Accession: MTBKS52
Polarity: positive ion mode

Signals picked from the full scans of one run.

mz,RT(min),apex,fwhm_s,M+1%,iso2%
395.142,2.59,1.8e1,3,-,-
745.390,2.60,3.8e1,5,-,-
260.167,2.60,1.6e1,3,-,-
288.202,2.60,1.6e1,4,-,-
128.956,2.60,4.5e1,15,-,-
338.111,2.61,3.3e1,5,-,-
281.113,2.61,1.8e1,3,-,-
112.959,2.61,7.1e0,3,-,-
200.146,2.64,2.1e1,3,-,-
261.048,2.65,4.8e1,3,-,-
318.197,2.65,3.4e1,4,-,-
402.233,2.65,9.1e0,4,-,-
158.008,2.66,1.4e1,4,-,-
185.138,2.66,1.3e1,7,-,-
195.129,2.66,2.7e1,4,-,-
433.210,2.66,2.2e1,6,-,-
132.103,2.66,1.7e1,3,-,-
117.969,2.68,8.1e0,6,-,-
145.926,2.68,7.1e0,4,-,-
422.167,2.71,4.7e1,3,-,-
215.144,2.71,9.1e0,3,-,-
156.970,2.71,7.1e0,7,-,-
202.117,2.71,4.1e1,4,-,-
186.964,2.71,3.1e1,13,-,-
143.957,2.71,1.3e1,5,-,-
182.970,2.71,9.1e0,5,-,-
116.077,2.72,1.6e1,4,-,-
158.001,2.72,1.3e1,5,-,-
173.131,2.73,3.2e1,3,-,-
171.034,2.75,3.4e1,4,-,-
130.970,2.77,5.0e1,10,-,-
331.003,2.77,5.6e1,3,-,-
159.032,2.77,5.2e1,8,-,-
111.022,2.78,2.3e1,9,-,-
322.213,2.78,1.6e1,4,-,-
103.041,2.78,1.3e1,2,-,-
382.168,2.78,7.1e0,4,-,-
120.084,2.81,1.4e1,3,-,-
156.069,2.82,1.5e1,4,-,-
115.967,2.82,1.1e1,6,-,-
111.021,2.82,2.5e1,10,-,-
186.957,2.82,2.4e1,4,-,-
346.202,2.83,2.3e1,3,-,-
462.238,2.83,1.4e1,2,-,-
138.054,2.83,8.1e0,6,-,-
331.007,2.84,3.1e1,3,-,-
231.971,2.84,2.5e1,4,-,-
220.057,2.84,1.8e1,5,-,-
184.974,2.84,1.1e1,5,-,-
254.096,2.85,2.5e1,3,-,-
103.041,2.85,1.1e1,3,-,-
128.956,2.86,4.0e1,3,-,-
306.168,2.86,1.0e1,3,-,-
290.988,2.86,8.1e0,3,-,-
419.258,2.87,7.1e0,6,-,-
141.960,2.88,4.3e1,8,-,-
435.175,2.88,7.1e0,3,-,-
112.019,2.88,9.1e0,4,-,-
110.020,2.89,1.4e1,2,-,-
363.171,2.90,3.1e1,3,-,-
360.216,2.91,4.0e1,4,-,-
247.134,2.92,3.8e1,2,-,-
328.199,2.92,2.0e1,4,-,-
130.972,2.93,5.1e1,9,-,-
335.118,2.93,4.9e1,3,-,-
350.072,2.93,4.2e1,4,-,-
417.242,2.93,1.7e1,4,-,-
117.935,2.93,7.1e0,4,-,-
114.970,2.94,1.1e1,7,-,-
300.195,2.95,1.5e1,4,-,-
182.972,2.95,8.4e0,3,-,-
130.013,2.95,7.3e0,10,-,-
189.057,2.96,2.2e1,3,-,-
102.089,2.97,8.1e0,3,-,-
158.007,2.98,1.4e1,7,-,-
115.967,2.99,1.6e1,7,-,-
112.020,2.99,1.0e1,6,-,-
230.160,2.99,8.1e0,6,-,-
171.998,3.00,9.1e0,5,-,-
146.062,3.02,1.6e1,3,-,-
110.021,3.02,8.1e0,5,-,-
142.967,3.02,8.1e0,5,-,-
143.958,3.04,1.2e1,9,-,-
330.207,3.04,1.2e1,5,-,-
111.986,3.04,2.0e1,3,-,-
141.963,3.05,5.0e1,25,-,-
700.158,3.06,3.4e1,3,-,-
145.928,3.06,1.0e1,4,-,-
272.121,3.09,1.9e1,3,-,-
116.073,3.10,1.9e1,3,-,-
100.510,3.11,9.0e0,4,-,-
111.020,3.14,2.7e1,5,-,-
110.019,3.14,1.3e1,2,-,-
169.987,3.14,1.1e1,4,-,-
276.140,3.15,7.7e0,3,-,-
416.243,3.16,1.5e1,4,-,-
143.961,3.16,1.4e1,8,-,-
373.251,3.16,8.1e0,3,-,-
159.093,3.19,2.9e1,3,-,-
130.072,3.19,1.4e1,4,-,-
112.965,3.19,1.1e1,4,-,-
116.069,3.19,9.0e0,6,-,-
263.148,3.20,4.4e1,3,-,-
483.060,3.20,4.6e1,4,-,-
192.072,3.20,2.0e1,5,-,-
221.091,3.20,1.0e1,3,-,-
510.243,3.20,1.0e1,5,-,-
483.047,3.22,5.3e1,3,-,-
308.173,3.22,2.8e1,4,-,-
787.204,3.23,5.5e1,4,-,-
599.164,3.24,3.2e1,3,-,-
112.022,3.24,1.0e1,9,-,-
159.968,3.24,9.6e0,6,-,-
167.071,3.24,7.3e0,4,-,-
166.090,3.26,1.8e1,5,-,-
342.215,3.27,2.0e1,3,-,-
550.248,3.27,7.1e0,3,-,-
190.084,3.28,9.1e0,2,-,-
145.944,3.30,9.6e0,4,-,-
513.063,3.31,3.1e1,4,-,-
113.967,3.33,5.4e1,60,-,-
128.958,3.33,3.7e1,5,-,-
110.019,3.33,8.1e0,3,-,-
142.964,3.33,7.1e0,5,-,-
265.156,3.34,3.5e1,5,-,-
132.099,3.34,7.8e0,3,-,-
111.021,3.35,3.5e1,17,-,-
263.150,3.35,3.4e1,4,-,-
405.225,3.36,1.9e1,3,-,-
205.092,3.37,1.0e1,5,-,-
128.955,3.38,4.3e1,34,-,-
114.097,3.38,1.7e1,3,-,-
568.112,3.39,2.8e1,5,-,-
552.604,3.39,1.9e1,3,-,-
341.148,3.41,2.0e1,4,-,-
147.050,3.42,2.7e1,4,-,-
307.116,3.43,8.1e0,4,-,-
154.999,3.44,1.7e1,4,-,-
186.961,3.45,3.5e1,28,-,-
788.240,3.46,2.1e1,3,-,-
474.269,3.46,1.2e1,2,-,-
197.085,3.47,2.0e1,2,-,-
111.023,3.48,2.8e1,8,-,-
100.508,3.48,7.1e0,6,-,-
184.986,3.48,8.1e0,5,-,-
583.177,3.49,5.7e1,3,-,-
199.185,3.49,8.0e0,4,-,-
473.276,3.50,2.7e1,3,-,-
344.192,3.50,1.6e1,2,-,-
158.006,3.50,1.4e1,7,-,-
145.929,3.51,1.2e1,3,-,-
169.981,3.53,1.1e1,4,-,-
143.965,3.53,1.0e1,4,-,-
743.217,3.54,4.4e1,3,-,-
116.073,3.54,1.1e1,11,-,-
406.191,3.54,9.4e0,3,-,-
594.812,3.55,4.3e1,3,-,-
233.987,3.55,3.6e1,3,-,-
177.056,3.55,1.1e1,3,-,-
530.285,3.55,8.1e0,3,-,-
530.013,3.55,8.1e0,4,-,-
377.184,3.57,2.4e1,3,-,-
680.075,3.60,4.5e1,4,-,-
609.115,3.60,3.2e1,3,-,-
461.118,3.60,1.3e1,4,-,-
338.550,3.61,2.1e1,3,-,-
499.123,3.62,7.2e0,4,-,-
112.019,3.64,1.0e1,3,-,-
186.963,3.64,3.1e1,7,-,-
111.020,3.65,2.7e1,5,-,-
145.932,3.65,1.4e1,6,-,-
110.020,3.65,1.0e1,4,-,-
328.230,3.65,9.1e0,4,-,-
113.969,3.66,4.5e1,10,-,-
112.962,3.67,1.2e1,7,-,-
293.120,3.68,4.4e1,3,-,-
409.209,3.68,1.7e1,2,-,-
155.003,3.68,1.6e1,6,-,-
159.969,3.68,1.0e1,10,-,-
147.047,3.69,4.3e1,4,-,-
479.088,3.69,2.3e1,3,-,-
112.017,3.69,1.4e1,4,-,-
360.206,3.69,1.1e1,4,-,-
111.023,3.70,2.8e1,5,-,-
143.967,3.71,8.5e0,3,-,-
130.970,3.72,4.8e1,18,-,-
128.955,3.72,4.6e1,11,-,-
744.207,3.72,2.3e1,2,-,-
141.963,3.73,4.8e1,29,-,-
668.852,3.73,7.1e0,5,-,-
459.281,3.74,2.3e1,4,-,-
757.198,3.74,9.1e0,4,-,-
420.248,3.75,1.9e1,5,-,-
117.955,3.75,1.3e1,4,-,-
113.966,3.75,4.7e1,11,-,-
186.963,3.75,3.3e1,8,-,-
667.855,3.75,2.9e1,3,-,-
339.100,3.75,1.1e1,5,-,-
115.970,3.75,1.0e1,3,-,-
100.513,3.75,1.0e1,6,-,-
